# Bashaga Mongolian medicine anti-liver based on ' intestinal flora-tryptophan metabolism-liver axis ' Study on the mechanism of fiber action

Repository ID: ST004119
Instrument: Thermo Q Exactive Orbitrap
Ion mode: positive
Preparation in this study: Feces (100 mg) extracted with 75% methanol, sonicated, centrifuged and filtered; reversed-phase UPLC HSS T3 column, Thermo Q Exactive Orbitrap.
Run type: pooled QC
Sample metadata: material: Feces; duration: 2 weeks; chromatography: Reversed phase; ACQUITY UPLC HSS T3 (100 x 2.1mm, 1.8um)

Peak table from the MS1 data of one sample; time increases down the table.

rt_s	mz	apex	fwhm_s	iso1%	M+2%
136	158.949	3.8e5	47	-	-
136	190.119	2.4e5	17	-	-
136	199.976	2.4e5	21	-	-
136	202.951	2.3e5	38	-	-
136	210.088	2.1e5	13	-	-
136	201.976	2.1e5	9	-	-
136	238.119	2.0e5	15	-	-
136	402.197	2.0e5	11	-	-
136	126.956	1.9e5	49	-	-
136	134.045	1.8e5	11	-	-
136	117.960	1.7e5	19	-	-
138	130.967	2.4e6	70	-	-
138	171.149	1.8e6	17	10	-
138	172.977	1.0e6	13	-	-
138	142.967	8.1e5	57	-	-
138	276.897	6.1e5	11	-	-
138	231.098	6.0e5	17	-	-
138	264.873	5.5e5	11	-	-
138	176.972	5.2e5	46	-	-
138	228.098	5.1e5	28	-	-
138	455.189	4.5e5	11	-	-
138	171.077	3.6e5	15	-	-
138	287.889	3.6e5	11	-	-
138	139.982	2.6e5	28	-	-
138	151.938	2.3e5	9	-	-
138	324.217	2.2e5	11	-	-
138	138.996	2.1e5	9	-	-
138	252.181	2.0e5	13	-	-
138	246.862	1.9e5	11	-	-
138	185.949	1.4e5	43	-	-
140	155.975	1.9e6	15	-	-
140	128.107	8.3e5	13	-	-
140	140.952	8.1e5	101	-	-
140	176.960	6.8e5	47	-	-
140	186.957	3.6e5	61	-	-
140	149.961	2.9e5	11	-	-
140	259.895	2.4e5	9	-	-
140	305.900	1.9e5	9	-	-
140	304.159	1.7e5	9	-	-
140	282.884	1.5e5	9	-	-
